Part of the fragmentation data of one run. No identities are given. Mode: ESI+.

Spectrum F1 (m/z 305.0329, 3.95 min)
289.091 / 1.00
290.102 / 0.45
260.091 / 0.38
206.084 / 0.29
207.086 / 0.29
292.844 / 0.26
161.115 / 0.26
255.899 / 0.25
276.084 / 0.24
99.041 / 0.24
232.098 / 0.23
259.091 / 0.23
128.001 / 0.23
290.804 / 0.23
244.108 / 0.22
288.889 / 0.21
233.100 / 0.21
157.061 / 0.20
261.103 / 0.20
262.097 / 0.20
164.960 / 0.19
167.060 / 0.19

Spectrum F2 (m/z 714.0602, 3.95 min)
497.210 / 1.00
584.225 / 0.38
498.217 / 0.33
412.235 / 0.28
515.220 / 0.24
410.834 / 0.23
136.073 / 0.21
156.956 / 0.21
357.091 / 0.21
498.151 / 0.21
533.789 / 0.19
401.169 / 0.19
412.182 / 0.19
476.232 / 0.18
497.257 / 0.18
499.209 / 0.17
347.068 / 0.16
537.137 / 0.16
357.990 / 0.16
388.126 / 0.16
263.151 / 0.15
327.194 / 0.15

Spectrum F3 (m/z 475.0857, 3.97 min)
388.164 / 1.00
303.112 / 0.68
272.092 / 0.35
389.169 / 0.32
273.097 / 0.27
331.103 / 0.25
322.131 / 0.22
360.131 / 0.21
321.121 / 0.19
304.114 / 0.16
288.091 / 0.15
259.088 / 0.10
261.089 / 0.09
270.076 / 0.09
289.090 / 0.09
361.134 / 0.09
349.114 / 0.09
332.107 / 0.08
306.121 / 0.07
279.831 / 0.07
227.978 / 0.06
372.820 / 0.06

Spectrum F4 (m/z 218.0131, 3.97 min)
130.066 / 1.00
158.062 / 0.20
118.066 / 0.16
151.994 / 0.07
138.824 / 0.07
118.086 / 0.06
103.054 / 0.06
132.043 / 0.06
159.065 / 0.06
131.069 / 0.06
117.061 / 0.06
177.076 / 0.05
184.105 / 0.05
176.065 / 0.05
114.967 / 0.05
131.901 / 0.04
102.046 / 0.04
130.013 / 0.04
118.859 / 0.04
128.049 / 0.03

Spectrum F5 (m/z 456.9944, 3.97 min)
240.062 / 1.00
241.064 / 0.22
226.100 / 0.11
242.073 / 0.10
349.185 / 0.10
337.046 / 0.10
438.235 / 0.09
225.081 / 0.08
229.073 / 0.08
203.937 / 0.08
240.157 / 0.08
256.896 / 0.08
205.089 / 0.08
374.150 / 0.07
292.061 / 0.07
305.146 / 0.07
452.550 / 0.06
136.050 / 0.06
308.161 / 0.06
207.178 / 0.05

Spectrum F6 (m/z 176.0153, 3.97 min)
130.064 / 1.00
140.971 / 0.22
103.051 / 0.21
104.060 / 0.20
139.966 / 0.19
145.077 / 0.16
125.982 / 0.15

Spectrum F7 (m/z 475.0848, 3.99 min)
388.165 / 1.00
303.111 / 0.90
321.122 / 0.51
272.094 / 0.40
389.169 / 0.37
331.106 / 0.27
349.113 / 0.21
288.091 / 0.20
304.113 / 0.17
273.098 / 0.15
360.132 / 0.13
332.115 / 0.13
361.133 / 0.12
128.108 / 0.11
289.088 / 0.11
270.075 / 0.09
259.084 / 0.09
177.112 / 0.09
260.091 / 0.09
271.087 / 0.09
241.101 / 0.08
305.101 / 0.08

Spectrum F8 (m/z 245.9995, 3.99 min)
231.053 / 1.00
216.028 / 0.86
188.034 / 0.38
232.056 / 0.16
160.041 / 0.12
217.034 / 0.10
132.046 / 0.07
189.037 / 0.06
184.040 / 0.05
202.048 / 0.05
156.045 / 0.04
185.051 / 0.04
104.050 / 0.04
157.048 / 0.04
174.058 / 0.03
233.056 / 0.03

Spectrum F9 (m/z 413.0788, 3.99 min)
227.070 / 1.00
326.138 / 0.57
269.078 / 0.35
268.096 / 0.18
270.079 / 0.12
327.134 / 0.12
200.073 / 0.11
199.070 / 0.10
245.104 / 0.10
143.158 / 0.10
143.082 / 0.10
241.040 / 0.09
271.095 / 0.09
367.154 / 0.09
276.065 / 0.09
105.127 / 0.08
268.907 / 0.08
136.110 / 0.08
229.073 / 0.08
146.984 / 0.08
328.145 / 0.08
385.007 / 0.08

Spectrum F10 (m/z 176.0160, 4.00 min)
130.068 / 1.00
146.056 / 0.43
114.999 / 0.41
120.925 / 0.40
122.938 / 0.37
159.088 / 0.35
131.074 / 0.32
128.046 / 0.25
115.016 / 0.18

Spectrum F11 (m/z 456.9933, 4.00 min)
240.062 / 1.00
173.818 / 0.14
192.931 / 0.14
341.227 / 0.14
266.981 / 0.13
369.109 / 0.12
235.192 / 0.12
445.066 / 0.11
242.060 / 0.10
421.153 / 0.10
277.214 / 0.09
241.066 / 0.09
171.068 / 0.09
331.221 / 0.08
164.985 / 0.08
234.951 / 0.08
240.129 / 0.08
143.068 / 0.08
276.052 / 0.08
371.357 / 0.07
242.909 / 0.05
243.232 / 0.04

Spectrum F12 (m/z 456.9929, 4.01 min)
240.063 / 1.00
241.055 / 0.23
254.275 / 0.17
205.069 / 0.16
309.939 / 0.16
211.049 / 0.15
258.086 / 0.15
420.793 / 0.15
388.028 / 0.14
155.012 / 0.13
377.844 / 0.13
379.722 / 0.12
189.088 / 0.12
365.832 / 0.12
296.818 / 0.11
242.060 / 0.11
325.846 / 0.11
381.260 / 0.10
199.049 / 0.08
322.999 / 0.04
377.875 / 0.04
326.867 / 0.03

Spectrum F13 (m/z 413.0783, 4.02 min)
227.070 / 1.00
269.078 / 0.61
327.150 / 0.49
218.013 / 0.44
226.963 / 0.44
326.145 / 0.44
276.032 / 0.43
265.137 / 0.42
233.955 / 0.41
221.033 / 0.38
181.980 / 0.37
297.954 / 0.36
376.877 / 0.35
228.065 / 0.34
331.221 / 0.32
171.118 / 0.31
125.124 / 0.30
268.118 / 0.29
356.076 / 0.29
241.086 / 0.26
218.940 / 0.25
241.061 / 0.25

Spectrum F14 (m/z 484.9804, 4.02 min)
240.059 / 1.00
268.057 / 0.65
253.037 / 0.47
133.081 / 0.40
189.792 / 0.31
255.040 / 0.31
349.192 / 0.28
181.851 / 0.25
195.881 / 0.24
437.245 / 0.24
349.121 / 0.22
302.043 / 0.21
371.384 / 0.21
241.062 / 0.20
286.065 / 0.20
339.094 / 0.18
130.063 / 0.17
215.011 / 0.15
269.063 / 0.15
265.896 / 0.15
96.109 / 0.12
251.146 / 0.11

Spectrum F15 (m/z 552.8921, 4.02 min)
310.983 / 1.00
312.980 / 0.40
311.984 / 0.32
326.010 / 0.30
320.982 / 0.29
295.964 / 0.27
322.973 / 0.18
305.955 / 0.13
313.065 / 0.12
336.004 / 0.12
268.773 / 0.11
328.008 / 0.11
292.979 / 0.11
421.933 / 0.11
230.047 / 0.10
321.981 / 0.10
334.156 / 0.10
365.935 / 0.10
411.484 / 0.10
231.044 / 0.10
319.190 / 0.10
375.383 / 0.09

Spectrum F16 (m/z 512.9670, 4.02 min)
268.056 / 1.00
253.032 / 0.60
269.061 / 0.28
190.121 / 0.23
203.934 / 0.21
483.259 / 0.21
208.194 / 0.20
392.790 / 0.18
254.043 / 0.17
297.230 / 0.17
102.068 / 0.16
374.185 / 0.16
321.042 / 0.15
507.282 / 0.15
252.943 / 0.14
395.814 / 0.14
267.880 / 0.13
397.209 / 0.11
269.191 / 0.11
296.894 / 0.10
415.904 / 0.10
245.887 / 0.10

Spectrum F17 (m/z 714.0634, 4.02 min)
497.215 / 1.00
499.226 / 0.53
498.217 / 0.42
156.951 / 0.38
227.113 / 0.36
158.960 / 0.32
247.065 / 0.31
420.006 / 0.31
492.831 / 0.31
519.702 / 0.30
508.775 / 0.28
107.964 / 0.27
205.129 / 0.24
438.982 / 0.24
282.792 / 0.22
712.416 / 0.22
521.014 / 0.21
268.056 / 0.20
369.438 / 0.19
551.139 / 0.18
501.819 / 0.18
390.907 / 0.16

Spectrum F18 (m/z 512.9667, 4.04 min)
268.059 / 1.00
253.034 / 0.19
269.064 / 0.18
254.037 / 0.16
231.913 / 0.09
122.066 / 0.08
139.891 / 0.08
113.024 / 0.08
199.122 / 0.07
371.242 / 0.07
164.868 / 0.06
175.022 / 0.06
215.023 / 0.06
137.057 / 0.06
212.135 / 0.06
293.014 / 0.06
177.896 / 0.06
267.951 / 0.05
214.953 / 0.05
228.074 / 0.05
288.095 / 0.05
295.212 / 0.05

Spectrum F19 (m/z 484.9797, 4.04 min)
240.061 / 1.00
268.054 / 0.95
269.053 / 0.78
253.034 / 0.66
275.035 / 0.53
131.066 / 0.47
252.728 / 0.47
169.091 / 0.44
268.083 / 0.44
355.787 / 0.44
149.894 / 0.42
254.036 / 0.42
344.991 / 0.42
261.958 / 0.40
239.208 / 0.38
267.759 / 0.38
425.317 / 0.38
482.262 / 0.38
240.123 / 0.36
369.882 / 0.36
107.964 / 0.35
220.911 / 0.34

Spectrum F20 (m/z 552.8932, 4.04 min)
310.984 / 1.00
312.984 / 0.35
326.007 / 0.35
320.978 / 0.32
322.978 / 0.25
328.002 / 0.18
277.948 / 0.17
335.997 / 0.16
311.990 / 0.16
327.005 / 0.15
527.957 / 0.15
292.981 / 0.13
295.975 / 0.12
321.986 / 0.12
134.942 / 0.12
336.110 / 0.11
104.892 / 0.11
294.973 / 0.11
309.984 / 0.11
402.981 / 0.10
523.024 / 0.10
305.950 / 0.09

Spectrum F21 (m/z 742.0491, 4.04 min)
497.214 / 1.00
498.218 / 0.33
355.044 / 0.14
287.960 / 0.13
268.056 / 0.13
493.211 / 0.13
378.842 / 0.12
499.219 / 0.10
234.914 / 0.10
515.233 / 0.10
481.476 / 0.10
361.043 / 0.09
351.673 / 0.09
498.565 / 0.09
502.148 / 0.09
548.763 / 0.09
569.797 / 0.09
350.879 / 0.08
495.862 / 0.08
584.225 / 0.07
240.058 / 0.07
530.437 / 0.07

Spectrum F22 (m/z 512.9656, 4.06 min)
268.056 / 1.00
253.034 / 0.43
269.060 / 0.30
202.229 / 0.17
270.057 / 0.16
200.921 / 0.15
254.868 / 0.14
398.892 / 0.14
133.985 / 0.14
399.187 / 0.12
229.043 / 0.11
234.192 / 0.11
304.987 / 0.11
254.029 / 0.11
282.940 / 0.11
328.044 / 0.11
284.056 / 0.10
177.108 / 0.10
133.083 / 0.10
271.098 / 0.10
247.037 / 0.10
156.812 / 0.09

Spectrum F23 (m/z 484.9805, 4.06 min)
268.056 / 1.00
240.066 / 0.82
253.034 / 0.64
154.822 / 0.42
167.101 / 0.36
482.922 / 0.34
312.136 / 0.33
241.069 / 0.31
269.058 / 0.31
350.048 / 0.31
169.106 / 0.30
383.213 / 0.29
163.010 / 0.28
482.253 / 0.27
191.022 / 0.26
258.069 / 0.26
132.077 / 0.26
268.013 / 0.25
237.791 / 0.24
379.087 / 0.24
267.144 / 0.22
254.027 / 0.21

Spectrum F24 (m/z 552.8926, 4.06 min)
320.979 / 1.00
310.983 / 0.97
326.006 / 0.69
292.977 / 0.65
312.982 / 0.50
311.994 / 0.40
336.008 / 0.36
321.976 / 0.35
295.962 / 0.29
312.741 / 0.28
322.978 / 0.27
294.975 / 0.23
337.952 / 0.22
396.872 / 0.21
258.862 / 0.21
342.854 / 0.20
141.099 / 0.19
295.024 / 0.19
400.002 / 0.19
455.018 / 0.19
313.985 / 0.18
259.260 / 0.18

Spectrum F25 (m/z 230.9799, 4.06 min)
132.044 / 1.00
188.034 / 0.90
216.023 / 0.65
229.077 / 0.58
168.044 / 0.57
143.850 / 0.44
162.023 / 0.40
174.049 / 0.39
186.043 / 0.39
160.041 / 0.39
151.036 / 0.38
172.211 / 0.36
201.045 / 0.36
218.078 / 0.36
166.937 / 0.35
206.054 / 0.35
189.039 / 0.34
228.068 / 0.34
127.039 / 0.32
190.042 / 0.28
179.889 / 0.26
161.044 / 0.23

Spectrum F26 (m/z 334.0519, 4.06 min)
233.107 / 1.00
234.116 / 0.45
316.138 / 0.43
176.078 / 0.34
164.051 / 0.32
270.119 / 0.29
235.113 / 0.29
205.073 / 0.27
230.963 / 0.27
290.169 / 0.27
218.090 / 0.27
250.084 / 0.26
291.690 / 0.26
317.145 / 0.25
199.946 / 0.25
245.104 / 0.25
141.089 / 0.24
219.093 / 0.24
228.098 / 0.24
102.929 / 0.23
233.161 / 0.23
96.929 / 0.22

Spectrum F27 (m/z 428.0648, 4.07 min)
132.081 / 1.00
270.918 / 0.50
175.161 / 0.42
232.019 / 0.42
267.053 / 0.41
315.044 / 0.41
227.101 / 0.36
379.102 / 0.35
121.068 / 0.31
290.058 / 0.31
248.005 / 0.30
180.074 / 0.27
207.929 / 0.27
215.119 / 0.26
112.868 / 0.23
164.960 / 0.23
328.026 / 0.23
224.908 / 0.21

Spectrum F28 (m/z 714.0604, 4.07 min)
497.217 / 1.00
498.213 / 0.29
341.356 / 0.22
217.966 / 0.18
495.091 / 0.17
499.240 / 0.17
306.919 / 0.16
472.833 / 0.16
134.111 / 0.16
285.022 / 0.16
469.338 / 0.16
484.906 / 0.15
414.886 / 0.15
417.025 / 0.15
249.021 / 0.15
458.020 / 0.15
300.005 / 0.14
410.874 / 0.14
434.071 / 0.14
473.106 / 0.14
579.640 / 0.14
283.181 / 0.14

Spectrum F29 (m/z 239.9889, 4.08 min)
229.076 / 1.00
100.076 / 0.79
128.106 / 0.59
204.081 / 0.39
232.098 / 0.38
217.072 / 0.32
102.090 / 0.28
203.077 / 0.27
216.065 / 0.26
230.082 / 0.25
231.088 / 0.23
206.079 / 0.20
205.075 / 0.15
233.097 / 0.15
129.082 / 0.14
224.255 / 0.14
176.067 / 0.13
162.812 / 0.13
222.075 / 0.12
95.961 / 0.12
188.803 / 0.12

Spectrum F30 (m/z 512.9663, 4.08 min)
268.057 / 1.00
253.032 / 0.21
269.061 / 0.19
254.042 / 0.05
121.026 / 0.04
298.079 / 0.04
177.081 / 0.04
241.856 / 0.04
242.286 / 0.04
267.964 / 0.04
162.043 / 0.04
286.048 / 0.04
340.000 / 0.04
456.220 / 0.03
267.310 / 0.03
240.061 / 0.03
295.082 / 0.03

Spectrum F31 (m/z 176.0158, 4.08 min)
130.065 / 1.00
131.070 / 0.42
118.066 / 0.41
103.054 / 0.29
119.068 / 0.24
157.982 / 0.18
128.049 / 0.16
146.056 / 0.15
158.047 / 0.15
128.163 / 0.13
103.086 / 0.13

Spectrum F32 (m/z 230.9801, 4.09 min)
188.032 / 1.00
216.029 / 0.71
229.075 / 0.32
104.048 / 0.25
132.040 / 0.20
217.033 / 0.17
158.977 / 0.15
146.061 / 0.13
128.108 / 0.12
202.049 / 0.12
205.007 / 0.12
187.027 / 0.12
137.026 / 0.12
156.042 / 0.12
100.075 / 0.12
157.044 / 0.11
228.925 / 0.11
175.016 / 0.11
184.002 / 0.11
184.041 / 0.11
180.897 / 0.11
160.041 / 0.10

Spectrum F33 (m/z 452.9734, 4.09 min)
240.062 / 1.00
188.094 / 0.37
293.062 / 0.29
106.068 / 0.28
214.020 / 0.28
343.119 / 0.28
274.048 / 0.27
105.848 / 0.24
160.066 / 0.22
246.059 / 0.22
210.053 / 0.22
135.044 / 0.20
144.081 / 0.19
185.965 / 0.19
155.020 / 0.19
210.113 / 0.19
304.038 / 0.19
369.147 / 0.19
256.080 / 0.18
334.055 / 0.18
267.069 / 0.18
369.013 / 0.17

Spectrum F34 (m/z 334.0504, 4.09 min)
233.107 / 1.00
205.078 / 0.71
288.146 / 0.54
139.096 / 0.50
207.012 / 0.50
229.037 / 0.49
190.066 / 0.47
203.031 / 0.47
221.945 / 0.46
246.040 / 0.46
163.074 / 0.45
176.070 / 0.44
290.167 / 0.43
200.109 / 0.42
203.061 / 0.42
159.052 / 0.40
225.120 / 0.40
130.063 / 0.39
150.887 / 0.39
190.091 / 0.38
188.077 / 0.37
234.055 / 0.37

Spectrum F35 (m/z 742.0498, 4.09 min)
497.213 / 1.00
498.220 / 0.63
589.499 / 0.27
374.046 / 0.26
380.098 / 0.24
332.878 / 0.20
331.869 / 0.19
401.799 / 0.18
164.927 / 0.17
350.390 / 0.15
355.096 / 0.15
156.951 / 0.15
107.968 / 0.14
213.043 / 0.14
515.229 / 0.14
144.083 / 0.14
280.908 / 0.14
486.998 / 0.14
326.704 / 0.14
545.081 / 0.14
739.381 / 0.14
173.978 / 0.13

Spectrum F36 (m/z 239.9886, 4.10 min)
229.076 / 1.00
128.107 / 0.48
230.081 / 0.39
100.074 / 0.29
102.092 / 0.23
217.079 / 0.20
231.089 / 0.19
231.049 / 0.19
190.063 / 0.15
204.080 / 0.13
100.096 / 0.11
185.897 / 0.10
205.083 / 0.10
232.090 / 0.10
103.094 / 0.08
180.047 / 0.08
128.041 / 0.08
215.066 / 0.08
223.123 / 0.08
232.116 / 0.08
145.135 / 0.08

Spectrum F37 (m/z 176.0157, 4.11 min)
130.064 / 1.00
103.053 / 0.74
131.065 / 0.62
106.002 / 0.41
102.047 / 0.39
124.935 / 0.36
128.049 / 0.36
103.068 / 0.34
130.088 / 0.34
118.073 / 0.30
159.090 / 0.27
158.095 / 0.25
98.971 / 0.17
105.041 / 0.10

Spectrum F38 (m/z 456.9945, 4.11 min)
240.062 / 1.00
152.045 / 0.11
241.065 / 0.10
211.014 / 0.09
115.107 / 0.09
307.105 / 0.08
229.067 / 0.08
374.139 / 0.08
143.070 / 0.07
346.115 / 0.07
320.048 / 0.07
248.942 / 0.07
139.166 / 0.07
154.037 / 0.07
171.115 / 0.07
375.040 / 0.07
243.123 / 0.07
240.011 / 0.06
258.081 / 0.06
355.078 / 0.05
241.797 / 0.05
242.066 / 0.04

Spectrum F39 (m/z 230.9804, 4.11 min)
229.078 / 1.00
216.028 / 0.97
100.077 / 0.54
188.033 / 0.54
207.878 / 0.38
173.055 / 0.35
97.992 / 0.34
218.079 / 0.34
95.076 / 0.32
132.045 / 0.32
214.772 / 0.31
105.031 / 0.30
192.080 / 0.30
151.048 / 0.30
190.041 / 0.30
115.054 / 0.29
151.136 / 0.28
201.042 / 0.28
129.109 / 0.27
214.061 / 0.27
217.036 / 0.27
146.964 / 0.26

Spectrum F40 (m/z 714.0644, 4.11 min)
497.213 / 1.00
498.221 / 0.48
499.220 / 0.26
489.813 / 0.21
383.267 / 0.20
179.970 / 0.18
461.938 / 0.18
292.013 / 0.17
568.135 / 0.17
163.929 / 0.17
397.101 / 0.16
241.064 / 0.16
471.193 / 0.15
558.117 / 0.15
477.892 / 0.14
494.134 / 0.13
677.863 / 0.13
240.073 / 0.12
507.922 / 0.12
98.902 / 0.11
274.873 / 0.11
586.786 / 0.11

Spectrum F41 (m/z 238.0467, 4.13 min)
229.076 / 1.00
128.107 / 0.81
100.075 / 0.72
230.080 / 0.36
102.091 / 0.21
217.075 / 0.14
232.098 / 0.13
231.089 / 0.13
233.084 / 0.09
101.082 / 0.08
205.086 / 0.08
218.110 / 0.07
220.070 / 0.07
228.075 / 0.07
206.086 / 0.07
145.132 / 0.07
214.061 / 0.07
216.069 / 0.07
218.084 / 0.06
230.118 / 0.06
128.008 / 0.05
211.159 / 0.05

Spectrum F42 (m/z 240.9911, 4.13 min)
128.107 / 1.00
100.077 / 0.95
102.090 / 0.68
152.046 / 0.47
232.088 / 0.45
232.110 / 0.45
229.077 / 0.43
217.115 / 0.43
101.079 / 0.40
138.984 / 0.40
99.116 / 0.39
134.961 / 0.38
168.065 / 0.38
204.061 / 0.36
231.044 / 0.36
129.102 / 0.35
174.044 / 0.35
230.080 / 0.35
234.149 / 0.35
233.100 / 0.34
207.087 / 0.33
216.057 / 0.32

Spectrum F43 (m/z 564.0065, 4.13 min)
500.183 / 1.00
261.117 / 0.44
502.191 / 0.44
345.159 / 0.43
501.177 / 0.36
155.011 / 0.35
210.064 / 0.26
166.113 / 0.25
560.326 / 0.23
300.802 / 0.22
344.163 / 0.22
196.095 / 0.22
156.956 / 0.21
375.133 / 0.21
137.076 / 0.20
199.204 / 0.20
316.140 / 0.20
156.025 / 0.20
132.918 / 0.19
154.094 / 0.19
346.160 / 0.19
479.386 / 0.19

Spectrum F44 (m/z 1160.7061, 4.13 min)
240.062 / 1.00
241.042 / 0.29
242.079 / 0.26
241.069 / 0.25
308.210 / 0.23
452.897 / 0.23
909.850 / 0.22
237.153 / 0.21
238.783 / 0.19
537.266 / 0.19
578.664 / 0.18
944.844 / 0.18
222.945 / 0.17
827.635 / 0.17
943.933 / 0.17
748.719 / 0.17
1007.997 / 0.17
1009.793 / 0.16
706.161 / 0.16
714.835 / 0.15
775.082 / 0.15
923.656 / 0.15

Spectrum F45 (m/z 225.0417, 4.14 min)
144.887 / 1.00
118.946 / 0.94
154.062 / 0.88
97.964 / 0.86
219.022 / 0.80
126.898 / 0.78
207.095 / 0.78
101.950 / 0.75
211.127 / 0.75
193.044 / 0.71
135.931 / 0.57
183.015 / 0.35

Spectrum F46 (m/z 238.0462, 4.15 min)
229.076 / 1.00
100.076 / 0.53
102.091 / 0.52
128.107 / 0.51
230.080 / 0.40
145.129 / 0.23
231.093 / 0.18
217.075 / 0.14
232.097 / 0.14
204.075 / 0.12
128.047 / 0.09
215.066 / 0.09
218.077 / 0.08
129.111 / 0.07
156.996 / 0.07
190.062 / 0.07
143.950 / 0.07
136.910 / 0.07
173.994 / 0.06
205.070 / 0.06

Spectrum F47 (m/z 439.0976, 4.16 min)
288.172 / 1.00
217.097 / 0.63
189.100 / 0.34
214.921 / 0.20
142.117 / 0.18
257.110 / 0.16
364.881 / 0.16
250.125 / 0.16
148.074 / 0.15
181.843 / 0.15
218.095 / 0.15
241.002 / 0.15
161.082 / 0.15
174.088 / 0.15
149.020 / 0.15
160.071 / 0.15
158.060 / 0.14
134.063 / 0.14
222.892 / 0.14
359.276 / 0.14
437.220 / 0.14
219.102 / 0.14

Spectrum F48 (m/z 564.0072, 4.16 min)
500.189 / 1.00
345.164 / 0.56
526.092 / 0.46
263.139 / 0.44
379.218 / 0.39
344.167 / 0.37
155.012 / 0.36
338.080 / 0.36
440.150 / 0.36
273.097 / 0.34
193.102 / 0.33
450.161 / 0.33
470.166 / 0.33
502.197 / 0.33
261.124 / 0.32
392.826 / 0.32
123.095 / 0.31
186.092 / 0.31
206.088 / 0.31
271.983 / 0.28
498.183 / 0.28
308.021 / 0.27

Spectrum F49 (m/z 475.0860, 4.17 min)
303.112 / 1.00
388.165 / 0.71
321.122 / 0.52
272.094 / 0.38
389.168 / 0.25
304.116 / 0.21
349.117 / 0.20
288.091 / 0.19
360.133 / 0.18
331.108 / 0.12
273.098 / 0.12
390.171 / 0.08
322.124 / 0.07
330.119 / 0.07
260.093 / 0.07
361.137 / 0.06
128.107 / 0.06
259.081 / 0.06
350.117 / 0.05
289.091 / 0.04
305.119 / 0.03
257.068 / 0.03

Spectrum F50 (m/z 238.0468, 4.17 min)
229.075 / 1.00
128.107 / 0.70
100.076 / 0.60
230.081 / 0.44
231.090 / 0.25
102.093 / 0.24
217.077 / 0.19
232.099 / 0.17
145.131 / 0.15
233.083 / 0.12
220.080 / 0.11
205.085 / 0.10
115.007 / 0.10
206.084 / 0.08
234.086 / 0.07
204.084 / 0.07
129.111 / 0.07
215.070 / 0.07
216.068 / 0.07
115.043 / 0.06
216.077 / 0.06
190.065 / 0.06

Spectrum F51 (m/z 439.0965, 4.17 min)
288.169 / 1.00
217.097 / 0.87
235.110 / 0.50
289.176 / 0.43
160.074 / 0.32
174.089 / 0.22
146.062 / 0.21
172.070 / 0.19
152.006 / 0.17
191.118 / 0.17
189.099 / 0.15
207.774 / 0.15
370.866 / 0.14
182.217 / 0.14
149.928 / 0.14
226.954 / 0.14
104.966 / 0.13
185.997 / 0.12
193.047 / 0.12
220.876 / 0.12
313.213 / 0.12
184.951 / 0.11

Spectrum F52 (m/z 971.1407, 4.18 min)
497.213 / 1.00
498.226 / 0.23
499.227 / 0.12
296.239 / 0.07
128.960 / 0.06
497.574 / 0.06
496.798 / 0.06
498.273 / 0.06
359.721 / 0.06
866.835 / 0.05
251.095 / 0.05
794.832 / 0.05
283.228 / 0.05
748.866 / 0.05
438.386 / 0.05
496.279 / 0.04
498.172 / 0.04
609.316 / 0.04
790.031 / 0.04
156.137 / 0.04
393.663 / 0.04
461.194 / 0.04

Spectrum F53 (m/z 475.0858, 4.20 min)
388.165 / 1.00
303.113 / 0.86
321.123 / 0.44
272.094 / 0.38
389.169 / 0.30
360.134 / 0.23
304.114 / 0.22
349.118 / 0.21
331.108 / 0.17
288.089 / 0.17
322.126 / 0.13
273.097 / 0.09
361.139 / 0.08
259.085 / 0.07
332.109 / 0.05
289.092 / 0.05
390.171 / 0.05
330.124 / 0.04
350.122 / 0.04
270.077 / 0.04
260.091 / 0.04
128.107 / 0.04

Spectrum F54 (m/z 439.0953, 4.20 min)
288.170 / 1.00
217.097 / 0.85
189.098 / 0.41
218.097 / 0.36
235.109 / 0.31
160.079 / 0.26
148.076 / 0.24
174.088 / 0.20
241.915 / 0.15
161.078 / 0.14
175.040 / 0.14
122.059 / 0.14
284.875 / 0.14
147.119 / 0.13
233.124 / 0.13
150.051 / 0.13
182.029 / 0.13
135.060 / 0.13
188.069 / 0.13
158.065 / 0.12
191.119 / 0.12
127.093 / 0.12

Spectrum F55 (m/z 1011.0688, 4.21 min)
537.156 / 1.00
539.155 / 0.77
538.160 / 0.47
540.149 / 0.16
535.135 / 0.09
497.543 / 0.08
523.129 / 0.08
389.173 / 0.08
445.049 / 0.07
489.096 / 0.07
409.234 / 0.07
507.100 / 0.07
291.697 / 0.06
445.222 / 0.06
497.218 / 0.06
832.808 / 0.06
473.223 / 0.06
536.579 / 0.06
539.232 / 0.06
540.198 / 0.06
697.924 / 0.06
126.096 / 0.06

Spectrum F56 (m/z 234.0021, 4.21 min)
229.076 / 1.00
100.078 / 0.65
231.094 / 0.62
145.132 / 0.55
128.107 / 0.50
177.116 / 0.40
198.791 / 0.37
230.089 / 0.34
216.084 / 0.34
129.115 / 0.32
190.074 / 0.31
101.080 / 0.30
193.229 / 0.28
204.083 / 0.26
201.059 / 0.25
186.935 / 0.24
232.081 / 0.24
166.051 / 0.23
213.055 / 0.23
202.059 / 0.22
215.946 / 0.22
102.094 / 0.21

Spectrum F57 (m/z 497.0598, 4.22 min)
388.169 / 1.00
468.201 / 0.65
145.134 / 0.62
167.980 / 0.60
459.184 / 0.58
382.127 / 0.55
481.266 / 0.53
352.099 / 0.52
453.796 / 0.45
383.131 / 0.44
249.870 / 0.43
320.101 / 0.39
227.080 / 0.36
395.078 / 0.35
371.775 / 0.34
282.117 / 0.13

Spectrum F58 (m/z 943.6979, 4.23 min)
475.236 / 1.00
472.124 / 0.49
497.208 / 0.27
388.171 / 0.26
422.862 / 0.23
498.201 / 0.23
562.806 / 0.22
461.212 / 0.22
704.993 / 0.22
681.242 / 0.21
661.809 / 0.21
473.129 / 0.20
934.935 / 0.19
240.046 / 0.19
303.113 / 0.19
440.827 / 0.19
479.072 / 0.19
577.036 / 0.19
633.998 / 0.19
635.732 / 0.19
388.216 / 0.18
208.944 / 0.18

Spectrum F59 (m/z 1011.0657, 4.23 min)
537.152 / 1.00
538.155 / 0.60
539.156 / 0.54
535.137 / 0.16
540.153 / 0.13
536.155 / 0.12
126.088 / 0.11
213.197 / 0.11
485.173 / 0.10
230.923 / 0.09
168.202 / 0.08
387.068 / 0.08
388.162 / 0.08
476.115 / 0.08
100.073 / 0.08
470.862 / 0.07
508.098 / 0.07
365.885 / 0.07
428.079 / 0.07
376.120 / 0.07
537.078 / 0.07
743.240 / 0.07

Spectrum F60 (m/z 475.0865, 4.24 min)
388.166 / 1.00
303.113 / 0.92
272.095 / 0.41
321.122 / 0.36
304.115 / 0.25
389.167 / 0.24
288.089 / 0.20
360.133 / 0.18
331.107 / 0.18
349.119 / 0.15
273.098 / 0.08
259.086 / 0.08
322.126 / 0.07
330.122 / 0.06
361.137 / 0.06
289.091 / 0.05
128.107 / 0.04
332.110 / 0.04
260.094 / 0.03
350.119 / 0.03
305.119 / 0.03

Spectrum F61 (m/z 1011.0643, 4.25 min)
537.153 / 1.00
539.156 / 0.44
540.147 / 0.41
538.159 / 0.31
535.128 / 0.19
653.673 / 0.13
460.191 / 0.11
469.105 / 0.11
505.159 / 0.11
442.048 / 0.11
388.162 / 0.10
536.132 / 0.10
788.913 / 0.10
538.623 / 0.10
422.772 / 0.10
698.745 / 0.10
481.122 / 0.09
127.093 / 0.09
382.415 / 0.09
733.214 / 0.09
497.215 / 0.09
656.729 / 0.09

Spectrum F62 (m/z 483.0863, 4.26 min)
132.079 / 1.00
327.378 / 0.49
361.952 / 0.49
385.140 / 0.44
121.070 / 0.42
466.230 / 0.41
188.088 / 0.37
294.881 / 0.34
171.113 / 0.31
307.142 / 0.28
255.031 / 0.28
320.129 / 0.28
288.876 / 0.26
264.933 / 0.15
408.188 / 0.09
191.989 / 0.04

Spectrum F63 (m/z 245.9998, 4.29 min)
231.052 / 1.00
216.028 / 0.62
188.033 / 0.40
132.044 / 0.27
217.035 / 0.19
163.913 / 0.18
129.050 / 0.18
100.069 / 0.18
160.038 / 0.18
168.031 / 0.17
202.045 / 0.17
156.042 / 0.15
161.039 / 0.15
184.036 / 0.15
215.119 / 0.15
230.090 / 0.15
232.059 / 0.15
172.109 / 0.14
150.880 / 0.13
162.019 / 0.12
244.208 / 0.10
102.126 / 0.10

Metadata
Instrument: maXis
Study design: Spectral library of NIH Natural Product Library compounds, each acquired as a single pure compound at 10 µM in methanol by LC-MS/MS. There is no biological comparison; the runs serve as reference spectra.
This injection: run type: standard; method: Bruker maXis qTOF, positive ESI, C18 reversed phase LC-MS/MS; material: natural product library compound MLS001158477
Study: NIH Natural Products Library
